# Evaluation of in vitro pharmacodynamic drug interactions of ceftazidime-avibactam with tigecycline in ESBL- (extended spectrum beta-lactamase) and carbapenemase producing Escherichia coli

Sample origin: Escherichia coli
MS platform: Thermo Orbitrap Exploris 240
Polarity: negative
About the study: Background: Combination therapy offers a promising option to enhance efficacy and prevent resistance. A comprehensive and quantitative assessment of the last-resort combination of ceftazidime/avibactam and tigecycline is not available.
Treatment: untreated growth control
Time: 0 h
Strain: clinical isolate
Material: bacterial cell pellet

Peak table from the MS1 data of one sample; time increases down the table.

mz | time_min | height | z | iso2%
208.9348 | 15.72 | 7.9e5 | - | -
83.0252 | 15.73 | 5.6e5 | - | -
65.0146 | 15.73 | 3.1e5 | - | -
106.0412 | 15.74 | 2.6e5 | - | -
524.6268 | 15.75 | 1.9e5 | 2 | -
61.0182 | 15.76 | 1.8e6 | - | -
194.9061 | 15.77 | 2.1e6 | - | -
165.0196 | 15.77 | 4.2e5 | - | -
141.0171 | 15.78 | 1.6e6 | - | -
61.0182 | 15.79 | 1.9e6 | - | -
668.1652 | 15.80 | 3.8e5 | 3 | -
83.0252 | 15.81 | 6.0e5 | - | -
61.0181 | 15.82 | 1.8e6 | - | -
60.0174 | 15.83 | 2.3e6 | - | -
220.9712 | 15.83 | 2.1e5 | - | -
61.0182 | 15.86 | 1.9e6 | - | -
250.9818 | 15.86 | 5.0e5 | - | -
60.0173 | 15.87 | 2.4e6 | - | -
278.0007 | 15.88 | 2.9e5 | - | -
141.0171 | 15.89 | 1.7e6 | - | -
355.9786 | 15.89 | 1.2e5 | - | -
73.0296 | 15.90 | 4.2e5 | - | -
146.9662 | 15.93 | 1.8e5 | - | -
89.0245 | 15.95 | 4.8e5 | - | -
83.0252 | 15.96 | 5.2e5 | - | -
156.9911 | 15.96 | 3.5e5 | - | -
127.0015 | 15.99 | 1.7e5 | - | -
61.0182 | 16.00 | 1.8e6 | - | -
133.0145 | 16.01 | 1.7e6 | - | -
141.0171 | 16.02 | 1.7e6 | - | -
208.9348 | 16.05 | 1.1e6 | - | -
60.0173 | 16.10 | 2.4e6 | - | -
83.0252 | 16.10 | 6.0e5 | - | -
65.0146 | 16.10 | 2.7e5 | - | -
235.9538 | 16.10 | 2.5e5 | - | -
91.0303 | 16.10 | 1.1e5 | - | -
208.9348 | 16.11 | 1.2e6 | - | -
165.0195 | 16.11 | 5.2e5 | 1 | -
209.0093 | 16.12 | 2.9e5 | 1 | -
209.9344 | 16.12 | 1.2e5 | - | -
61.0182 | 16.13 | 2.0e6 | - | -
141.0171 | 16.13 | 1.7e6 | - | -
152.9865 | 16.13 | 1.1e6 | - | -
191.0200 | 16.13 | 6.0e5 | 1 | -
205.0355 | 16.13 | 4.9e5 | 1 | -
197.9758 | 16.13 | 1.9e5 | - | -
80.9653 | 16.13 | 1.7e5 | - | -
121.0297 | 16.14 | 1.6e5 | - | -
210.9318 | 16.15 | 5.1e5 | - | -
115.0039 | 16.15 | 1.4e5 | - | -
61.0182 | 16.16 | 1.8e6 | - | -
328.9593 | 16.18 | 1.1e5 | - | -
338.9893 | 16.21 | 1.3e5 | - | -
155.0020 | 16.22 | 8.3e5 | - | -
61.0181 | 16.23 | 1.8e6 | - | -
252.9788 | 16.24 | 1.9e5 | - | -
65.0146 | 16.26 | 3.1e5 | - | -
116.9287 | 16.28 | 6.3e5 | - | -
535.0849 | 16.32 | 1.6e5 | 2 | -
133.0144 | 16.35 | 2.0e6 | - | -
134.8948 | 16.35 | 2.8e5 | - | -
286.9122 | 16.36 | 5.4e5 | - | -
116.9287 | 16.41 | 7.7e5 | - | -
165.0195 | 16.41 | 3.1e5 | - | -
208.9348 | 16.42 | 1.1e6 | - | -
61.0182 | 16.43 | 1.8e6 | - | -
288.9092 | 16.43 | 2.3e5 | - | -
61.0182 | 16.45 | 1.9e6 | - | -
141.0171 | 16.45 | 1.4e6 | - | -
60.0173 | 16.47 | 2.4e6 | - | -
179.0383 | 16.48 | 1.7e5 | - | -
273.8833 | 16.48 | 1.7e5 | - | -
116.9287 | 16.49 | 8.7e5 | - | -
83.0252 | 16.49 | 6.8e5 | - | -
134.8948 | 16.49 | 2.8e5 | - | -
60.0174 | 16.51 | 2.4e6 | - | -
65.0146 | 16.53 | 3.6e5 | - | -
61.0182 | 16.58 | 1.8e6 | - | -
350.8611 | 16.58 | 1.5e5 | 1 | -
116.9287 | 16.61 | 8.5e5 | - | -
60.0174 | 16.62 | 2.4e6 | - | -
61.0182 | 16.62 | 1.8e6 | - | -
208.9348 | 16.64 | 1.0e6 | - | -
272.8834 | 16.65 | 8.5e5 | - | -
68.0143 | 16.65 | 1.9e5 | - | -
61.0182 | 16.66 | 1.8e6 | - | -
106.0412 | 16.66 | 5.3e5 | - | -
313.9313 | 16.68 | 4.1e5 | - | -
61.0182 | 16.69 | 1.8e6 | - | -
83.0252 | 16.69 | 7.7e5 | - | -
65.0146 | 16.69 | 4.8e5 | - | -
61.0181 | 16.70 | 1.8e6 | - | -
141.0171 | 16.70 | 1.3e6 | - | -
155.0019 | 16.70 | 9.7e5 | - | -
314.9307 | 16.71 | 1.8e5 | - | -
68.0143 | 16.74 | 1.7e5 | - | -
60.0174 | 16.76 | 2.4e6 | - | -
141.0171 | 16.76 | 1.3e6 | - | -
173.9578 | 16.77 | 1.1e5 | - | -
61.0182 | 16.79 | 1.8e6 | - | -
65.0146 | 16.80 | 3.1e5 | - | -
61.0183 | 16.84 | 1.9e6 | - | -
65.0146 | 16.86 | 4.2e5 | - | -
61.0182 | 16.88 | 1.9e6 | - | -
68.0143 | 16.89 | 2.0e5 | - | -
116.9287 | 16.95 | 7.8e5 | - | -
83.0252 | 16.96 | 6.5e5 | - | -
73.0296 | 16.96 | 4.5e5 | - | -
60.0173 | 17.01 | 2.4e6 | 1 | -
65.0146 | 17.01 | 4.1e5 | - | -
83.0252 | 17.02 | 7.8e5 | - | -
141.0171 | 17.03 | 1.3e6 | - | -
65.0146 | 17.08 | 4.5e5 | - | -
61.0182 | 17.09 | 1.8e6 | - | -
65.0146 | 17.11 | 4.1e5 | - | -
73.0296 | 17.14 | 4.5e5 | - | -
65.0146 | 17.14 | 4.5e5 | - | -
61.0183 | 17.15 | 1.8e6 | - | -
83.0252 | 17.17 | 8.0e5 | - | -
106.0412 | 17.17 | 6.3e5 | - | -
65.0146 | 17.18 | 4.7e5 | 1 | -
60.0174 | 17.20 | 2.4e6 | - | -
116.9287 | 17.21 | 6.9e5 | - | -
60.0173 | 17.23 | 2.4e6 | - | -
61.0182 | 17.26 | 1.8e6 | - | -
83.0252 | 17.27 | 7.2e5 | - | -
65.0146 | 17.28 | 4.2e5 | - | -
116.9287 | 17.33 | 6.0e5 | - | -
172.9581 | 17.36 | 1.3e6 | - | -
83.0252 | 17.36 | 7.1e5 | - | -
65.0146 | 17.36 | 4.3e5 | - | -
173.9578 | 17.36 | 1.3e5 | - | -
61.0182 | 17.38 | 1.9e6 | - | -
155.0020 | 17.38 | 1.0e6 | - | -
60.0174 | 17.40 | 2.4e6 | - | -
116.9287 | 17.40 | 6.1e5 | - | -
141.0171 | 17.41 | 1.3e6 | - | -
61.0182 | 17.43 | 1.8e6 | - | -
194.9061 | 17.44 | 2.4e6 | - | -
65.0146 | 17.45 | 3.4e5 | - | -
75.0088 | 17.47 | 1.1e5 | - | -
154.9476 | 17.49 | 2.6e5 | - | -
83.0252 | 17.52 | 8.2e5 | - | -
65.0146 | 17.53 | 4.5e5 | - | -
194.9061 | 17.56 | 2.3e6 | - | -
141.0171 | 17.56 | 1.3e6 | - | -
166.9840 | 17.56 | 2.4e5 | - | -
61.0182 | 17.57 | 1.8e6 | - | -
89.0245 | 17.58 | 4.8e5 | - | -
60.0174 | 17.59 | 2.4e6 | - | -
61.0182 | 17.60 | 1.9e6 | - | -
83.0252 | 17.62 | 7.7e5 | - | -
106.0412 | 17.62 | 6.5e5 | - | -
61.0182 | 17.63 | 1.8e6 | - | -
65.0146 | 17.63 | 4.4e5 | - | -
156.9911 | 17.65 | 2.9e5 | - | -
61.0183 | 17.67 | 1.7e6 | - | -
141.0171 | 17.67 | 1.3e6 | - | -
194.9060 | 17.68 | 2.3e6 | - | -
201.0257 | 17.70 | 1.0e6 | - | -
208.9348 | 17.70 | 9.0e5 | - | -
232.9249 | 17.70 | 4.2e5 | - | -
65.0146 | 17.71 | 3.1e5 | - | -
203.0233 | 17.71 | 1.3e5 | - | -
61.0182 | 17.72 | 1.8e6 | - | -
60.0174 | 17.73 | 2.3e6 | - | -
60.0173 | 17.75 | 2.4e6 | - | -
60.0173 | 17.79 | 2.3e6 | - | -
60.0173 | 17.81 | 2.4e6 | - | -
141.0171 | 17.84 | 1.2e6 | - | -
65.0146 | 17.85 | 3.6e5 | - | -
60.0174 | 17.86 | 2.3e6 | - | -
116.9287 | 17.89 | 5.8e5 | - | -
61.0181 | 17.90 | 1.8e6 | - | -
83.0252 | 17.91 | 8.4e5 | - | -
106.0412 | 17.91 | 8.3e5 | - | -
155.0019 | 17.96 | 9.4e5 | - | -
155.0020 | 17.99 | 9.1e5 | - | -
83.0252 | 18.00 | 8.7e5 | - | -
106.0412 | 18.05 | 1.5e6 | - | -
145.0522 | 18.05 | 1.7e5 | - | -
61.0182 | 18.09 | 2.0e6 | - | -
155.0019 | 18.10 | 9.7e5 | - | -
141.0171 | 18.16 | 9.5e5 | - | -
61.0182 | 18.18 | 1.9e6 | - | -
167.8369 | 18.20 | 3.1e5 | - | -
157.0521 | 18.20 | 1.5e5 | - | -
65.0146 | 18.21 | 1.0e6 | - | -
107.0365 | 18.21 | 2.4e5 | - | -
145.0522 | 18.21 | 1.9e5 | 1 | -
132.0569 | 18.21 | 1.7e5 | - | -
65.9986 | 18.21 | 1.5e5 | - | -
130.0412 | 18.21 | 1.4e5 | - | -
120.0569 | 18.21 | 1.3e5 | - | -
163.0628 | 18.21 | 1.2e5 | - | -
136.0518 | 18.21 | 1.1e5 | - | -
73.0296 | 18.25 | 5.2e5 | - | -
61.0182 | 18.26 | 1.8e6 | - | -
131.0365 | 18.27 | 1.2e5 | - | -
116.9287 | 18.29 | 8.3e5 | - | -
167.8369 | 18.31 | 5.9e5 | - | -
116.9287 | 18.33 | 8.0e5 | - | -
61.0182 | 18.34 | 2.0e6 | - | -
83.0252 | 18.34 | 1.3e6 | - | -
167.8369 | 18.36 | 6.4e5 | - | -
132.8680 | 18.40 | 3.3e5 | - | -
61.0182 | 18.41 | 2.0e6 | - | -
65.0146 | 18.41 | 8.5e5 | - | -
171.8320 | 18.42 | 2.8e5 | - | -
83.0252 | 18.45 | 1.4e6 | - | -
167.8370 | 18.46 | 7.0e5 | - | -
65.0146 | 18.48 | 1.3e6 | - | -
61.0183 | 18.49 | 1.9e6 | - | -
83.0252 | 18.51 | 1.9e6 | - | -
107.0365 | 18.51 | 5.7e5 | - | -
145.0522 | 18.51 | 4.1e5 | 1 | -
65.9986 | 18.51 | 2.2e5 | - | -
118.0413 | 18.51 | 2.0e5 | - | -
147.0679 | 18.51 | 1.4e5 | - | -
107.0252 | 18.51 | 1.4e5 | - | -
68.0143 | 18.52 | 4.6e5 | 1 | -
132.0569 | 18.52 | 3.6e5 | 1 | 5
124.0518 | 18.52 | 3.4e5 | - | -
120.0569 | 18.52 | 2.3e5 | - | -
130.0413 | 18.52 | 2.3e5 | - | -
136.0518 | 18.52 | 2.1e5 | - | -
131.0365 | 18.52 | 1.8e5 | - | -
66.0098 | 18.52 | 1.3e5 | - | -
121.0522 | 18.52 | 1.3e5 | - | -
144.0570 | 18.52 | 1.1e5 | - | -
65.0146 | 18.53 | 1.6e6 | - | -
61.0182 | 18.54 | 2.0e6 | - | -
116.9287 | 18.54 | 9.8e5 | - | -
167.8370 | 18.54 | 7.6e5 | - | -
61.0183 | 18.56 | 1.9e6 | - | -
131.0365 | 18.56 | 1.1e5 | - | -
60.0180 | 18.59 | 1.1e5 | - | -
116.9287 | 18.63 | 9.1e5 | - | -
167.8369 | 18.65 | 7.9e5 | - | -
61.0182 | 18.66 | 2.1e6 | - | -
65.0146 | 18.67 | 1.1e6 | - | -
195.9061 | 18.67 | 8.0e5 | - | -
61.0183 | 18.68 | 2.0e6 | - | -
145.0522 | 18.69 | 4.0e5 | - | -
116.9287 | 18.70 | 9.3e5 | - | -
73.0296 | 18.70 | 6.5e5 | - | -
83.0252 | 18.71 | 1.9e6 | - | -
196.9029 | 18.71 | 1.2e5 | - | -
119.0172 | 18.72 | 3.2e5 | - | -
85.9997 | 18.74 | 1.2e5 | - | -
83.0251 | 18.76 | 1.7e6 | - | -
109.0409 | 18.77 | 9.3e5 | - | -
107.0364 | 18.77 | 6.6e5 | - | -
157.0522 | 18.77 | 3.7e5 | - | -
61.0181 | 18.78 | 1.9e6 | - | -
61.0182 | 18.79 | 2.0e6 | - | -
83.0252 | 18.80 | 1.6e6 | - | -
132.0569 | 18.80 | 4.8e5 | - | -
131.0365 | 18.80 | 2.1e5 | - | -
61.0181 | 18.83 | 2.0e6 | - | -
167.8369 | 18.85 | 8.3e5 | - | -
171.8320 | 18.85 | 2.8e5 | - | -
90.0099 | 18.86 | 1.3e5 | - | -
83.0252 | 18.88 | 2.4e6 | - | -
109.0409 | 18.88 | 1.3e6 | - | -
107.0365 | 18.88 | 9.3e5 | - | -
171.0679 | 18.88 | 9.1e5 | 1 | -
145.0522 | 18.88 | 7.7e5 | - | -
157.0522 | 18.88 | 6.3e5 | - | -
186.0788 | 18.88 | 5.8e5 | - | -
163.0628 | 18.88 | 5.5e5 | - | -
159.0679 | 18.88 | 5.0e5 | - | -
120.0569 | 18.88 | 4.5e5 | - | -
130.0413 | 18.88 | 4.5e5 | - | -
92.0255 | 18.88 | 4.1e5 | - | -
198.0787 | 18.88 | 3.6e5 | 1 | -
148.0519 | 18.88 | 3.6e5 | - | -
175.0628 | 18.88 | 3.4e5 | - | -
133.0522 | 18.88 | 3.3e5 | - | -
105.0460 | 18.88 | 3.1e5 | - | -
131.0365 | 18.88 | 3.1e5 | - | -
172.0631 | 18.88 | 3.0e5 | - | -
173.0835 | 18.88 | 3.0e5 | - | -
136.0518 | 18.88 | 3.0e5 | - | -
65.9986 | 18.88 | 2.9e5 | - | -
213.0896 | 18.88 | 2.7e5 | - | -
134.0362 | 18.88 | 2.7e5 | - | -
121.0521 | 18.88 | 2.7e5 | - | -
189.0785 | 18.88 | 2.6e5 | - | -
225.0897 | 18.88 | 2.5e5 | - | -
150.0675 | 18.88 | 2.4e5 | - | -
184.0631 | 18.88 | 2.4e5 | - | -
147.0678 | 18.88 | 2.3e5 | - | -
185.0835 | 18.88 | 2.2e5 | - | -
177.0784 | 18.88 | 2.2e5 | - | -
183.0678 | 18.88 | 2.2e5 | - | -
210.0788 | 18.88 | 2.0e5 | - | -
144.0570 | 18.88 | 2.0e5 | - | -
212.0944 | 18.88 | 2.0e5 | - | -
216.0893 | 18.88 | 2.0e5 | - | -
162.0675 | 18.88 | 1.9e5 | - | -
200.0944 | 18.88 | 1.9e5 | - | -
107.0252 | 18.88 | 1.9e5 | - | -
202.0737 | 18.88 | 1.9e5 | - | -
134.0726 | 18.88 | 1.8e5 | - | -
187.0628 | 18.88 | 1.7e5 | - | -
190.0737 | 18.88 | 1.7e5 | - | -
196.0631 | 18.88 | 1.6e5 | - | -
108.0205 | 18.88 | 1.6e5 | - | -
214.0737 | 18.88 | 1.5e5 | - | -
116.0256 | 18.88 | 1.5e5 | - | -
173.0471 | 18.88 | 1.5e5 | - | -
81.0459 | 18.88 | 1.5e5 | - | -
237.0897 | 18.88 | 1.5e5 | - | -
149.0471 | 18.88 | 1.5e5 | - | -
146.0726 | 18.88 | 1.3e5 | - | -
160.0519 | 18.88 | 1.3e5 | - | -
239.1054 | 18.88 | 1.3e5 | - | -
156.0570 | 18.88 | 1.3e5 | - | -
188.0944 | 18.88 | 1.2e5 | - | -
224.0944 | 18.88 | 1.1e5 | - | -
164.0832 | 18.88 | 1.1e5 | - | -
228.0893 | 18.88 | 1.1e5 | - | -
169.0523 | 18.88 | 1.1e5 | - | -
109.0408 | 18.92 | 1.7e6 | 1 | -
107.0364 | 18.92 | 1.3e6 | - | -
91.0303 | 18.92 | 1.3e6 | - | -
145.0522 | 18.92 | 1.0e6 | 1 | -
132.0569 | 18.92 | 9.7e5 | 1 | -
124.0518 | 18.92 | 7.8e5 | - | -
130.0412 | 18.92 | 6.9e5 | - | -
120.0569 | 18.92 | 5.4e5 | 1 | -
118.0412 | 18.92 | 5.3e5 | - | -
131.0365 | 18.92 | 4.7e5 | 1 | -
133.0522 | 18.92 | 4.5e5 | - | -
82.0299 | 18.92 | 4.3e5 | - | -
148.0519 | 18.92 | 4.2e5 | - | -
105.0460 | 18.92 | 4.1e5 | - | -
65.9986 | 18.92 | 3.9e5 | - | -
123.0566 | 18.92 | 3.7e5 | - | -
136.0518 | 18.92 | 3.3e5 | - | -
122.0362 | 18.92 | 3.1e5 | - | -
66.0098 | 18.92 | 3.0e5 | - | -
110.0361 | 18.92 | 2.9e5 | - | -
150.0675 | 18.92 | 2.8e5 | - | -
138.0675 | 18.92 | 2.6e5 | - | -
144.0569 | 18.92 | 2.3e5 | - | -
107.0252 | 18.92 | 2.3e5 | - | -
116.0256 | 18.92 | 2.1e5 | - | -
134.0726 | 18.92 | 2.1e5 | - | -
104.0256 | 18.92 | 1.8e5 | - | -
90.0099 | 18.92 | 1.7e5 | - | -
146.0726 | 18.92 | 1.6e5 | - | -
96.0568 | 18.92 | 1.6e5 | - | -
108.0568 | 18.92 | 1.4e5 | - | -
93.0095 | 18.92 | 1.2e5 | - | -
171.8320 | 18.97 | 2.9e5 | - | -
65.0146 | 18.99 | 1.6e6 | - | -
134.8948 | 18.99 | 3.2e5 | - | -
94.9807 | 19.00 | 3.5e5 | - | -
91.0303 | 19.04 | 1.0e6 | - | -
145.0522 | 19.04 | 8.1e5 | - | -
132.0569 | 19.04 | 7.9e5 | - | -
130.0413 | 19.04 | 5.6e5 | - | -
120.0569 | 19.04 | 4.7e5 | - | -
118.0413 | 19.04 | 3.7e5 | - | -
133.0522 | 19.04 | 3.7e5 | - | -
131.0365 | 19.04 | 3.6e5 | - | -
105.0460 | 19.04 | 3.4e5 | - | -
136.0518 | 19.04 | 3.2e5 | - | -
121.0522 | 19.04 | 2.8e5 | - | -
147.0679 | 19.04 | 2.6e5 | - | -
150.0675 | 19.04 | 2.3e5 | - | -
116.0256 | 19.04 | 2.1e5 | - | -
144.0569 | 19.04 | 1.9e5 | - | -
104.0256 | 19.04 | 1.7e5 | - | -
184.0631 | 19.04 | 1.6e5 | - | -
90.0099 | 19.04 | 1.3e5 | - | -
146.0726 | 19.04 | 1.2e5 | - | -
159.0679 | 19.05 | 4.9e5 | - | -
66.0099 | 19.05 | 2.1e5 | - | -
210.0788 | 19.05 | 1.7e5 | - | -
237.0897 | 19.05 | 1.5e5 | - | -
169.0522 | 19.05 | 1.2e5 | - | -
188.0944 | 19.05 | 1.2e5 | - | -
171.8320 | 19.09 | 2.6e5 | - | -
61.0182 | 19.10 | 2.1e6 | - | -
167.8369 | 19.10 | 8.6e5 | - | -
136.8634 | 19.11 | 1.2e5 | - | -
145.0522 | 19.12 | 1.0e6 | - | -
107.0445 | 19.12 | 7.7e5 | - | -
73.0296 | 19.12 | 7.1e5 | - | -
92.0255 | 19.12 | 6.9e5 | - | -
130.0413 | 19.12 | 6.2e5 | - | -
131.0365 | 19.12 | 5.2e5 | - | -
105.0460 | 19.12 | 4.1e5 | - | -
116.0256 | 19.12 | 2.3e5 | - | -
90.0099 | 19.12 | 2.3e5 | - | -
108.0205 | 19.12 | 1.8e5 | - | -
171.8321 | 19.17 | 2.7e5 | - | -
